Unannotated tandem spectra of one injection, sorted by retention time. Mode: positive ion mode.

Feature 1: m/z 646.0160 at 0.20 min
# m/e;intensity
200.063;7
251.979;5
315.125;4
326.944;5
375.866;6
377.341;5
407.982;5
431.165;6
445.499;5
455.837;6
467.410;6
484.265;4
487.179;5
493.876;4
522.043;5
531.203;7
539.235;4
622.038;14
641.492;4
644.008;100
646.021;6

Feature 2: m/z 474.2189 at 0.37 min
# m/e;intensity
85.030;7
86.095;32
87.098;3
91.039;2
97.028;3
109.030;4
116.084;2
127.039;4
128.040;2
132.078;4
132.101;100
133.060;5
133.104;2
134.013;2
134.043;1
134.103;2
145.046;10
156.058;2
160.063;2
163.059;6
176.078;1
204.971;1
209.101;2
211.060;2
232.124;2
248.000;2
263.064;3
273.121;1

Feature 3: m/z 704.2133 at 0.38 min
# m/e;intensity
127.039;1
145.050;5
163.060;13
272.065;3
281.070;2
325.113;5
343.125;1
353.092;4
362.097;29
363.100;3
365.105;100
366.109;7

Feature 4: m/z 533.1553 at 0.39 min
# m/e;intensity
91.039;2
127.038;3
161.027;4
182.033;17
191.039;53
192.034;2
200.043;27
219.019;2
242.053;5
251.062;3
254.054;3
261.027;9
263.059;30
272.065;48
273.064;4
279.038;14
281.070;29
321.050;20
323.080;4
332.088;5
333.045;2
344.087;15
353.091;49
354.095;6
362.096;100
363.060;5
363.100;12
381.072;7

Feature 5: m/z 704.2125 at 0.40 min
# m/e;intensity
145.049;5
163.060;13
164.064;1
263.058;1
272.064;3
281.071;2
325.113;5
343.123;2
353.091;5
362.097;35
363.100;3
365.105;100
366.109;7

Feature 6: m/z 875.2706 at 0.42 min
# m/e;intensity
272.067;1
281.070;1
353.092;5
362.097;100
363.100;10
364.097;2
533.156;11
533.661;5
534.159;2

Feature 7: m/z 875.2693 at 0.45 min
# m/e;intensity
353.091;5
362.097;100
363.099;8
533.155;14
533.654;5
534.157;2

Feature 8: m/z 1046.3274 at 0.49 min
# m/e;intensity
145.050;2
163.060;5
325.111;6
343.127;3
353.091;1
360.153;1
362.097;100
363.098;6
364.097;3
365.104;15
366.108;1
533.154;36
533.655;14
534.157;5
534.664;1
535.150;2
704.217;1

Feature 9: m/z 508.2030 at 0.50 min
# m/e;intensity
85.029;2
103.055;4
109.027;2
120.080;100
120.116;2
121.082;12
131.048;6
145.046;2
146.051;1
149.057;5
149.099;2
163.059;3
166.085;62
167.087;8
174.969;2
191.037;4
203.057;2
255.059;2
272.059;1
277.007;2
279.042;2
347.099;2
362.095;1
365.107;19
381.076;2
426.110;2

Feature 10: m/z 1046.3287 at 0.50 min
# m/e;intensity
163.059;4
325.114;3
343.123;4
353.097;1
362.097;100
363.097;7
364.104;2
365.106;15
366.110;2
533.156;38
533.655;16
534.161;5
534.652;1

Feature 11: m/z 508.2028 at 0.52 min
# m/e;intensity
85.029;2
97.027;3
103.055;3
120.080;100
121.083;7
122.091;2
127.045;3
131.046;5
147.068;2
149.059;7
161.026;3
163.059;3
166.086;75
167.095;3
191.040;3
219.017;2
233.014;3
237.007;2
273.077;3
274.052;2
277.000;3
279.042;2
331.099;2
344.081;2
353.093;5
365.106;30
417.057;2
435.125;2

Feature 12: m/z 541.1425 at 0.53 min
# m/e;intensity
127.036;6
145.049;13
163.060;7
174.965;6
198.968;10
216.976;6
234.993;13
235.994;6
258.997;18
262.043;7
271.047;8
275.001;6
277.001;100
278.004;11
279.055;8
289.000;18
290.060;9
295.013;11
305.031;6
310.132;6
319.014;13
337.021;25
370.088;7
379.029;37
397.045;32
398.038;12
399.031;8
424.178;7

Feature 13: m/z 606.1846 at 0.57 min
# m/e;intensity
144.067;6
200.050;7
202.099;5
219.050;7
261.026;16
262.090;5
263.709;8
264.069;23
272.069;13
281.071;22
305.066;5
321.046;10
323.084;5
338.098;5
344.083;13
345.093;6
353.094;37
354.100;14
362.097;100
363.113;6
364.091;6
365.126;8
370.098;5
388.108;8
435.121;24
436.115;5
469.180;7
525.083;5

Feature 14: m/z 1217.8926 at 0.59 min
# m/e;intensity
163.059;8
204.085;2
325.003;2
325.115;6
343.123;4
360.149;9
362.096;100
363.097;8
364.092;3
365.107;18
371.045;3
381.088;2
387.089;2
435.118;4
525.675;2
528.125;2
533.156;79
533.582;2
533.655;36
534.157;7
534.689;2
535.159;2
537.151;2
655.584;2
685.232;2
704.207;10
704.712;10
759.172;2

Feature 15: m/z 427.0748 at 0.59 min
# m/e;intensity
97.038;3
116.985;11
127.044;4
159.004;3
161.015;4
171.000;7
173.014;3
177.012;17
189.008;20
195.008;6
197.990;3
198.966;4
200.027;4
201.004;10
207.020;4
219.019;12
226.044;3
227.984;4
255.037;7
261.027;54
262.031;9
263.032;5
263.061;4
272.064;6
279.038;100
305.119;3
307.037;5
321.046;8

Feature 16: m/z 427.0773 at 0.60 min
# m/e;intensity
124.990;8
143.003;17
153.009;6
158.996;8
170.994;32
179.021;11
182.030;11
182.995;7
189.006;29
191.042;9
194.998;25
201.007;13
202.001;7
203.023;14
207.017;10
213.011;12
219.016;27
237.029;39
238.029;8
261.030;82
262.033;13
263.063;21
272.066;10
279.041;100
280.046;18
321.047;10
325.195;7
364.089;7

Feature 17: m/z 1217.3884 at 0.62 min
# m/e;intensity
145.054;5
163.062;4
272.063;3
325.118;6
343.124;6
360.147;11
362.096;97
362.155;3
363.100;6
364.095;5
365.108;18
366.107;9
478.021;3
511.153;3
525.178;4
533.155;100
533.656;28
534.165;11
534.664;3
535.151;4
694.084;4
704.212;7
704.713;12
729.191;3
730.206;3
759.162;3
876.293;6
876.343;4

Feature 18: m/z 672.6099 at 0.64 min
# m/e;intensity
182.034;6
191.037;15
194.922;4
200.041;14
212.038;4
218.042;5
254.049;3
263.057;8
264.058;4
272.062;35
273.074;6
278.077;4
280.039;3
281.068;19
299.027;6
321.051;9
322.013;4
344.090;10
353.090;22
354.103;6
362.096;100
363.058;7
483.105;10
484.119;5
520.301;4
622.028;6
623.037;4
625.067;4

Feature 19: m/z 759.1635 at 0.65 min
# m/e;intensity
231.022;6
244.095;7
261.027;25
263.064;6
279.038;49
280.042;17
302.048;6
321.052;78
323.041;8
338.044;6
344.026;7
345.026;9
362.094;12
365.101;14
393.073;19
417.045;45
418.078;9
419.044;20
434.277;6
435.055;77
436.058;9
437.055;17
483.103;100
484.099;14
485.104;7
543.117;6
603.145;38
604.157;10

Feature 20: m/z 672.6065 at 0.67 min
# m/e;intensity
85.027;13
127.058;9
173.030;12
182.031;15
191.037;36
200.044;16
242.057;8
251.056;14
261.025;11
263.056;29
264.077;9
272.062;38
279.036;14
281.067;11
302.069;14
303.977;8
321.059;17
333.056;8
344.099;9
353.096;42
354.098;13
362.097;100
363.100;11
365.103;8
381.070;17
393.072;9
483.096;15
622.037;8

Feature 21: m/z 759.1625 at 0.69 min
# m/e;intensity
219.022;5
261.031;30
279.040;48
280.045;7
321.049;45
323.049;5
337.023;7
365.104;6
366.054;7
381.064;13
393.068;10
399.083;7
417.051;32
418.058;5
419.044;20
435.061;37
436.065;7
437.053;6
438.062;9
441.089;6
443.086;6
444.074;5
483.099;100
484.113;12
603.147;19
604.163;5
605.149;7
723.179;8

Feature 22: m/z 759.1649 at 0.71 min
# m/e;intensity
177.004;7
261.036;23
279.036;40
280.040;11
285.950;7
291.052;7
297.054;6
321.049;69
322.057;8
323.049;12
365.106;8
393.075;8
417.047;43
418.045;10
419.049;15
435.058;42
436.071;12
437.059;13
438.047;7
462.957;7
483.101;100
484.104;35
485.108;14
513.112;8
520.570;8
603.141;51
604.155;19
630.828;6

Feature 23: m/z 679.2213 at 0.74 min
# m/e;intensity
187.012;3
261.031;5
263.059;5
264.068;4
273.214;5
291.040;5
321.044;6
329.014;7
337.102;18
353.094;5
365.105;100
366.105;6
367.114;5
397.032;4
414.976;4
466.062;7
480.031;3
506.999;5
554.873;4
622.029;11

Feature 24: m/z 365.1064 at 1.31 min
# m/e;intensity
87.033;8
191.031;6
203.049;5
205.005;5
206.032;5
219.890;5
240.870;6
270.922;5
301.163;5
326.929;6
339.223;10
365.108;100

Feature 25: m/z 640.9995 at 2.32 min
# m/e;intensity
289.957;17
312.091;17
354.140;18
363.955;16
373.956;16
421.920;17
435.978;18
436.416;21
455.990;21
484.579;15
490.287;16
520.015;19
556.835;18
601.953;15
602.022;100
622.038;26

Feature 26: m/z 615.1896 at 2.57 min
# m/e;intensity
217.070;2
226.024;2
251.038;3
252.962;3
253.023;3
279.101;4
301.072;16
302.076;3
335.189;2
337.106;100
337.200;3
337.271;2
338.111;24
368.992;3
371.068;3
398.814;3
404.063;2
432.872;3
440.962;3
466.915;3
474.107;3
476.309;3
483.097;3
490.376;3
513.938;2
552.198;3
583.685;3
597.415;2

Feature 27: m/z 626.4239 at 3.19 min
# m/e;intensity
102.056;3
128.108;2
129.068;3
175.071;3
247.935;3
270.998;2
342.002;2
351.960;4
354.965;2
387.187;3
394.983;3
395.751;3
413.976;2
414.022;3
415.988;5
457.995;3
458.983;2
478.000;4
479.013;3
479.977;3
540.007;4
541.011;14
559.016;7
584.372;3
603.032;3
622.029;11
623.031;100
624.034;57

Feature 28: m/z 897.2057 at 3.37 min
# m/e;intensity
101.072;19
116.069;19
129.100;34
157.095;13
183.150;24
187.106;14
197.163;16
240.132;61
295.140;16
298.175;28
309.158;15
313.153;44
327.166;26
353.221;26
370.181;20
371.226;100
372.227;21
413.215;16
441.209;30
539.234;13
556.269;15
725.145;13
850.956;13
867.925;16
868.445;28
868.690;18
871.677;22
897.200;19

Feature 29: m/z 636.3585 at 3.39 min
# m/e;intensity
110.070;50
169.133;14
181.098;19
183.148;46
205.118;20
208.110;36
209.092;28
252.109;28
294.180;48
322.179;20
325.187;15
334.188;23
363.208;39
365.214;14
379.176;20
392.228;22
393.218;25
415.255;19
420.229;100
420.728;27
448.230;61
468.755;20
519.269;14
560.359;16
588.347;31
589.348;16
627.356;15
627.852;16

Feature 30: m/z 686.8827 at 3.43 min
# m/e;intensity
110.071;25
119.081;70
183.150;68
195.077;44
202.120;22
205.120;27
211.143;54
230.113;100
252.110;34
282.181;70
308.186;21
334.188;19
365.204;52
365.704;17
379.174;25
405.222;18
413.731;24
415.251;17
448.230;32
449.237;17
456.275;16
456.778;15
470.272;22
519.263;16
572.327;36
572.831;23
615.359;16
616.357;15

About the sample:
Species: Homo sapiens
Mass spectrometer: maXis
Run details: clinical group: healthy; method: positive ESI, C18 RP-UPLC, maXis Impact, 5 uL injection; material: breast milk; extract: methanol-water (4:1)
